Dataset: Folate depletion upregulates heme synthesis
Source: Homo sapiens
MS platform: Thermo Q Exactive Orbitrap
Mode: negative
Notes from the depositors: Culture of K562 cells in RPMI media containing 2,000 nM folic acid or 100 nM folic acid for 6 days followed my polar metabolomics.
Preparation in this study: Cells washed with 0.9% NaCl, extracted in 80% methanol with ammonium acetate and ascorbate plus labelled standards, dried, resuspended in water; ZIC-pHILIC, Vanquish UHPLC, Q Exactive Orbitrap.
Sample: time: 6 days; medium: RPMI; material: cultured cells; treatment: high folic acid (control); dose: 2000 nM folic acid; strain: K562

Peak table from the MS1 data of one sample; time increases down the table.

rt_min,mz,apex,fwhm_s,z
3.04,312.036,1.3e5,10,-
3.04,400.051,1.2e5,11,-
3.07,200.020,7.4e5,13,-
3.07,443.094,5.7e5,26,1
3.07,141.019,3.8e5,56,-
3.07,367.088,3.5e5,13,1
3.07,194.046,3.1e5,9,-
3.07,340.031,2.7e5,15,1
3.07,230.067,1.9e5,7,-
3.07,304.039,1.7e5,5,-
3.07,308.089,1.5e5,6,-
3.07,348.093,1.3e5,6,-
3.07,369.057,1.3e5,6,-
3.07,248.973,1.1e5,6,-
3.07,235.035,1.1e5,9,-
3.07,291.071,1.1e5,6,-
3.07,329.051,1.1e5,21,-
3.07,343.067,1.0e5,6,-
3.07,223.036,1.0e5,6,-
3.07,273.072,1.0e5,11,-
3.07,429.067,9.9e4,6,-
3.07,392.120,9.8e4,9,-
3.07,311.060,9.6e4,13,-
3.07,303.054,9.4e4,6,-
3.07,335.089,9.1e4,6,-
3.07,402.105,8.7e4,6,-
3.07,323.052,8.6e4,9,-
3.11,144.030,4.6e5,13,-
3.11,260.041,2.4e5,19,-
3.11,342.047,2.0e5,16,-
3.11,194.009,2.0e5,9,-
3.11,238.036,1.8e5,16,-
3.11,239.019,1.6e5,6,-
3.11,577.105,1.2e5,15,1
3.11,265.046,9.4e4,6,-
3.11,276.072,9.0e4,13,-
3.11,265.082,8.9e4,11,-
3.11,239.056,8.6e4,9,-
3.11,446.094,8.1e4,6,-
3.13,430.099,1.5e5,14,-
3.14,285.025,5.7e5,20,-
3.14,325.068,4.9e5,13,1
3.14,226.035,4.4e5,19,-
3.14,101.032,4.2e5,9,-
3.14,290.051,2.3e5,32,1
3.14,375.057,2.3e5,14,1
3.14,135.020,1.5e5,9,-
3.14,123.902,1.5e5,17,-
3.14,320.062,1.5e5,14,-
3.14,176.056,1.4e5,9,-
3.14,235.072,1.3e5,13,-
3.14,276.535,1.2e5,11,-
3.14,288.044,9.6e4,9,-
3.14,264.160,8.6e4,6,-
3.14,555.082,8.2e4,11,-
3.14,279.062,8.1e4,6,-
3.18,228.015,8.5e5,14,1
3.18,139.051,4.8e5,13,-
3.18,200.056,4.5e5,15,-
3.18,384.057,4.2e5,21,-
3.18,110.025,3.1e5,9,-
3.18,383.073,3.0e5,13,1
3.18,270.025,2.4e5,13,-
3.18,114.056,2.4e5,13,-
3.18,419.064,2.2e5,6,-
3.18,312.073,2.0e5,16,-
3.18,244.018,2.0e5,10,-
3.18,272.077,2.0e5,20,-
3.18,295.057,1.8e5,14,-
3.18,306.060,1.7e5,15,-
3.18,296.041,1.6e5,18,-
3.18,244.082,1.3e5,12,-
3.18,271.009,1.3e5,9,-
3.18,364.089,1.2e5,6,-
3.18,197.056,1.2e5,9,-
3.18,271.065,1.1e5,13,-
3.18,299.051,1.0e5,13,-
3.18,435.094,9.3e4,6,-
3.18,245.049,9.1e4,6,-
3.20,453.028,4.5e5,11,1
3.22,317.051,6.1e5,19,-
3.22,109.041,4.9e5,17,-
3.22,113.024,4.6e5,28,-
3.22,196.061,4.5e5,15,-
3.22,123.020,4.1e5,13,-
3.22,95.025,3.5e5,15,-
3.22,96.993,2.2e5,26,-
3.22,390.068,2.1e5,13,-
3.22,378.068,1.9e5,22,-
3.22,282.062,1.8e5,15,-
3.22,221.057,1.2e5,3,-
3.22,296.077,1.1e5,27,-
3.22,369.094,1.1e5,30,-
3.22,249.025,8.5e4,9,-
3.22,376.089,8.1e4,13,-
3.23,387.037,1.2e5,10,-
3.25,128.011,7.5e5,15,-
3.25,168.030,7.5e5,54,-
3.25,103.040,6.4e5,15,-
3.25,186.017,6.1e5,17,-
3.25,99.045,5.4e5,15,-
3.25,187.093,4.0e5,22,-
3.25,124.040,3.7e5,17,-
3.25,187.042,2.6e5,13,-
3.25,293.070,2.0e5,10,-
3.25,439.099,2.0e5,13,1
3.25,354.047,1.8e5,9,-
3.25,183.077,1.6e5,24,-
3.25,163.025,1.4e5,17,-
3.25,849.610,1.2e5,13,-
3.25,377.036,1.1e5,11,-
3.25,342.096,9.4e4,6,-
3.29,140.035,8.5e5,22,1
3.29,221.066,7.3e5,16,-
3.29,196.025,6.9e5,15,-
3.29,100.016,5.4e5,15,-
3.29,183.041,3.4e5,26,-
3.29,257.030,3.2e5,25,1
3.29,197.020,3.0e5,21,-
3.29,115.040,2.2e5,24,-
3.29,267.051,1.9e5,12,-
3.29,234.062,1.8e5,13,-
3.29,191.056,1.8e5,11,-
3.29,238.072,1.7e5,14,-
3.29,90.971,1.6e5,15,-
3.29,359.043,1.5e5,10,-
3.29,269.078,1.5e5,24,-
3.29,818.559,1.5e5,15,-
3.29,411.038,1.2e5,9,-
3.29,214.072,1.1e5,13,-
3.29,83.014,1.1e5,17,-
3.29,250.035,1.0e5,17,-
3.29,337.077,1.0e5,10,-
3.29,425.034,1.0e5,11,-
3.29,283.045,9.3e4,9,-
3.31,277.056,3.9e5,18,-
3.32,129.056,7.9e5,15,-
3.32,227.056,4.0e5,12,-
3.32,186.955,3.3e5,22,-
3.32,204.981,2.0e5,11,-
3.32,230.030,1.6e5,14,-
3.32,220.178,1.4e5,33,-
3.32,415.052,1.3e5,11,-
3.32,324.072,1.3e5,35,-
3.32,112.004,1.0e5,15,-
3.32,373.059,9.6e4,6,-
3.34,261.025,3.5e5,11,1
3.34,321.063,1.8e5,7,1
3.36,259.057,2.4e5,13,-
3.36,416.084,1.5e5,16,-
3.36,227.031,1.3e5,18,-
3.36,167.035,1.3e5,11,-
3.36,265.035,9.9e4,13,-
3.36,124.051,9.1e4,11,-
3.36,241.217,8.9e4,6,-
3.36,249.025,8.5e4,6,-
3.36,239.067,8.5e4,6,-
3.38,321.082,1.5e5,15,-
3.39,254.030,7.3e5,15,1
3.39,107.061,5.4e5,11,-
3.39,383.043,4.9e5,10,1
3.39,233.030,4.9e5,32,-
3.39,126.020,4.2e5,24,-
3.39,345.063,3.3e5,15,1
3.39,497.056,2.4e5,21,1
3.39,87.009,2.4e5,24,-
3.39,73.029,2.3e5,17,-
3.39,105.046,1.8e5,15,-
3.39,234.002,1.5e5,3,-
3.39,183.030,1.4e5,37,-
3.39,191.020,1.3e5,22,-
3.39,138.020,1.2e5,58,-
3.39,239.140,1.1e5,9,-
3.39,242.038,1.0e5,13,-
3.39,113.036,9.7e4,22,-
3.39,119.035,9.0e4,9,-
3.41,307.084,5.0e5,13,-
3.41,319.067,2.7e5,17,-
3.41,382.046,1.1e5,11,-
3.43,167.046,5.4e5,24,-
3.43,72.993,4.6e5,15,-
3.43,115.003,4.6e5,17,-
3.43,87.045,3.0e5,37,-
3.43,513.052,2.4e5,15,-
3.43,187.043,2.0e5,6,-
3.43,173.057,1.8e5,17,-
3.43,248.973,1.8e5,5,-
3.43,417.084,1.6e5,14,-
3.43,182.009,1.3e5,13,-
3.43,231.014,1.1e5,9,-
3.43,339.047,1.0e5,22,-
3.43,306.088,1.0e5,13,-
3.43,331.067,1.0e5,15,-
3.43,314.088,1.0e5,34,-
3.43,281.030,9.9e4,6,-
3.43,74.025,9.6e4,9,-
3.43,269.041,8.9e4,6,-
3.43,345.083,8.4e4,19,-
3.45,235.046,4.5e5,11,-
3.47,241.035,7.9e5,15,-
